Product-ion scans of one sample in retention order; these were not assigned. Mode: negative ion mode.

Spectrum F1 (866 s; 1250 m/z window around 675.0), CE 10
strong (>30%): 183.0 311.2 369.0 325.2 169.0 339.2
medium (5-30%): 113.0 175.0 184.0 297.2 119.1 312.2 219.0 303.2 326.2 500.3 413.0 249.0 279.2 309.2 99.9 340.2

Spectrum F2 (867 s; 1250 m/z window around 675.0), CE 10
strong (>30%): 183.0 311.2 369.0 325.2 169.0 339.2
medium (5-30%): 113.0 175.0 184.0 312.2 297.2 119.1 219.0 326.2 413.0 249.0 99.9 309.2 340.2 185.0 313.2 97.0

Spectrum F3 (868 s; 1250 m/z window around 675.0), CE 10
strong (>30%): 183.0 311.2 369.0 325.2 169.0 339.2
medium (5-30%): 113.0 312.2 175.0 184.0 297.2 119.1 219.0 326.2 413.0 249.0 99.9 340.2 185.0 313.2 309.2 97.0

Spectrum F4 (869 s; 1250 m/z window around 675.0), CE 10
strong (>30%): 183.0 311.2 369.0 325.2 169.0
medium (5-30%): 339.2 113.0 312.2 175.0 184.0 119.1 297.2 219.0 326.2 249.0 413.0 99.9 185.0 340.2 313.2 379.2 309.2

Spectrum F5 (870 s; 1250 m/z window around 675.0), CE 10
strong (>30%): 183.0 311.2 369.0 325.2 169.0
medium (5-30%): 339.2 113.0 312.2 119.1 175.0 184.0 297.2 219.0 326.2 249.0 413.0 99.9 185.0 340.2 379.2 313.2 481.0

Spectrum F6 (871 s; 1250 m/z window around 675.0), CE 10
strong (>30%): 183.0 311.2 369.0 325.2 169.0
medium (5-30%): 339.2 113.0 312.2 119.1 184.0 175.0 297.2 219.0 326.2 413.0 249.0 379.2 185.0 313.2 99.9 340.2 243.0

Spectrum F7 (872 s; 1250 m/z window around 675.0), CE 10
strong (>30%): 183.0 311.2 369.0 325.2 169.0
medium (5-30%): 339.2 113.0 312.2 119.1 184.0 175.0 297.2 219.0 413.0 326.2 249.0 99.9 313.2 185.0 379.2 340.2 317.0

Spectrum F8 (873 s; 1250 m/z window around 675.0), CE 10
strong (>30%): 183.0 311.2 369.0 325.2 169.0
medium (5-30%): 339.2 312.2 113.0 184.0 119.1 175.0 297.2 219.0 326.2 413.0 249.0 99.9 313.2 379.2 185.0 340.2 243.0

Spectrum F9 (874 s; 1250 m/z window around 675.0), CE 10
strong (>30%): 183.0 311.2 369.0 325.2 169.0
medium (5-30%): 339.2 312.2 113.0 119.1 184.0 175.0 297.2 219.0 326.2 413.0 249.0 313.2 99.9 379.2 185.0 340.2 170.0

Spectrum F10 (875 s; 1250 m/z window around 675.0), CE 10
strong (>30%): 183.0 311.2 369.0 325.2 169.0
medium (5-30%): 339.2 312.2 113.0 119.1 184.0 175.0 219.0 297.2 413.0 326.2 249.0 313.2 379.2 99.9 185.0 340.2 301.2

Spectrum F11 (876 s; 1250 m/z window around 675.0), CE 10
strong (>30%): 311.2 183.0 369.0 325.2 169.0
medium (5-30%): 339.2 312.2 113.0 119.1 184.0 175.0 297.2 219.0 326.2 413.0 249.0 379.2 313.2 99.9 185.0 427.0 340.2

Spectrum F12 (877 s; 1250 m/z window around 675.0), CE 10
strong (>30%): 311.2 183.0 369.0 325.2 169.0
medium (5-30%): 339.2 312.2 113.0 119.1 184.0 175.0 297.2 219.0 427.0 326.2 249.0 413.0 313.2 379.2 99.9 185.0 329.3

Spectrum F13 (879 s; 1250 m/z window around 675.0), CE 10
strong (>30%): 311.2 183.0 369.0 325.2 169.0
medium (5-30%): 339.2 312.2 113.0 119.1 184.0 427.0 175.0 297.2 219.0 329.3 526.3 413.0 326.2 249.0 379.2 313.2 99.9

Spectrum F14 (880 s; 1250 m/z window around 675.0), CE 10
strong (>30%): 311.2 183.0 369.0 325.2 169.0
medium (5-30%): 339.2 427.0 312.2 113.0 119.1 184.0 297.2 175.0 219.0 413.0 329.3 526.3 326.2 249.0 407.0 379.2 313.2

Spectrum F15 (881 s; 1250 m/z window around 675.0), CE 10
strong (>30%): 311.2 183.0 369.0 325.2 169.0 427.0
medium (5-30%): 339.2 312.2 113.0 119.1 184.0 175.0 297.2 219.0 413.0 407.0 249.0 326.2 379.2 313.2 99.9 185.0

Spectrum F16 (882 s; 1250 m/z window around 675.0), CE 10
strong (>30%): 311.2 183.0 369.0 427.0 325.2 169.0
medium (5-30%): 339.2 312.2 113.0 119.1 407.0 184.0 175.0 297.2 219.0 413.0 249.0 326.2 379.2 313.2 99.9 185.0

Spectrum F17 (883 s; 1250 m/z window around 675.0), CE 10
strong (>30%): 311.2 183.0 427.0 369.0 325.2 169.0
medium (5-30%): 312.2 339.2 407.0 113.0 119.1 184.0 175.0 297.2 219.0 249.0 413.0 326.2 379.2 313.2 185.0 99.9

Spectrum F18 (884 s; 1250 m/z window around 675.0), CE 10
strong (>30%): 311.2 183.0 427.0 369.0 325.2 169.0
medium (5-30%): 407.0 312.2 339.2 113.0 119.1 184.0 175.0 297.2 219.0 413.0 249.0 326.2 313.2 379.2 495.0 99.9

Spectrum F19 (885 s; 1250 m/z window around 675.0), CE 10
strong (>30%): 311.2 183.0 427.0 369.0 325.2 169.0
medium (5-30%): 407.0 312.2 339.2 113.0 119.1 184.0 175.0 297.2 219.0 495.0 249.0 413.0 326.2 313.2 428.0 379.2

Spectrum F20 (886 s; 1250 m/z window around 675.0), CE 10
strong (>30%): 311.2 183.0 427.0 369.0 325.2 169.0
medium (5-30%): 407.0 312.2 339.2 113.0 119.1 184.0 175.0 297.2 219.0 495.0 428.0 249.0 413.0 379.2 326.2 313.2

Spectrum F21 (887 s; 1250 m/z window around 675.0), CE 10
strong (>30%): 311.2 427.0 183.0 369.0 325.2 407.0 169.0
medium (5-30%): 312.2 339.2 113.0 119.1 184.0 175.0 297.2 219.0 495.0 428.0 249.0 413.0 379.2 326.2 313.2

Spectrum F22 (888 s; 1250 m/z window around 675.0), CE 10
strong (>30%): 311.2 427.0 183.0 369.0 325.2 407.0 169.0
medium (5-30%): 312.2 339.2 113.0 119.1 184.0 175.0 297.2 495.0 219.0 428.0 249.0 413.0 80.0 313.2 379.2

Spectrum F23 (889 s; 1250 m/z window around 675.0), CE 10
strong (>30%): 311.2 427.0 183.0 369.0 407.0 325.2 169.0
medium (5-30%): 312.2 339.2 113.0 119.1 184.0 175.0 297.2 219.0 495.0 428.0 305.3 249.0 413.0 313.2 80.0

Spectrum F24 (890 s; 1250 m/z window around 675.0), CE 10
strong (>30%): 311.2 427.0 183.0 369.0 325.2 169.0 407.0
medium (5-30%): 312.2 339.2 113.0 119.1 184.0 175.0 305.3 219.0 297.2 495.0 413.0 249.0 428.0 379.2 313.2

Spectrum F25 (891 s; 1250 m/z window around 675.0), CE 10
strong (>30%): 311.2 183.0 427.0 369.0 169.0 325.2
medium (5-30%): 407.0 312.2 339.2 113.0 119.1 184.0 175.0 219.0 297.2 413.0 495.0 249.0 428.0 249.2 379.2 313.2

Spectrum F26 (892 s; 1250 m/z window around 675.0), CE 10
strong (>30%): 311.2 183.0 427.0 369.0 169.0 325.2
medium (5-30%): 407.0 312.2 339.2 113.0 119.1 184.0 175.0 249.2 219.0 297.2 413.0 249.0 495.0 428.0 326.2 379.2

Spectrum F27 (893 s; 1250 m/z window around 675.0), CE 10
strong (>30%): 311.2 183.0 427.0 369.0 169.0 325.2
medium (5-30%): 407.0 312.2 339.2 113.0 119.1 184.0 175.0 219.0 297.2 249.0 413.0 249.2 379.2 495.0 313.2 326.2

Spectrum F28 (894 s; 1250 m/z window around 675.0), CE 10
strong (>30%): 311.2 183.0 427.0 369.0 169.0 325.2
medium (5-30%): 312.2 339.2 407.0 113.0 119.1 184.0 175.0 219.0 297.2 249.0 413.0 379.2 313.2 326.2 495.0 99.9

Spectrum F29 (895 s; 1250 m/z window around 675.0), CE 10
strong (>30%): 311.2 183.0 369.0 427.0 169.0 325.2
medium (5-30%): 312.2 339.2 113.0 407.0 119.1 184.0 175.0 219.0 297.2 249.0 413.0 379.2 313.2 326.2 99.9 317.0

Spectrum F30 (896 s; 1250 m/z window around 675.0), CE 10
strong (>30%): 311.2 183.0 369.0 169.0 427.0 325.2
medium (5-30%): 312.2 339.2 113.0 119.1 184.0 175.0 407.0 219.0 297.2 249.0 413.0 379.2 313.2 326.2 99.9 317.0

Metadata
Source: Homo sapiens
Mass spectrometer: Waters Xevo-G2-S
Sample: medium: TexMACS with IL-7, IL-15 and 3% human serum; material: T cells; genotype: untransduced (no CAR); extract: 80% methanol; clinical group: healthy donor; treatment: Untreated
Title: Metabolomic analysis of CAR T-cells and untransduced T-cells from healthy donor
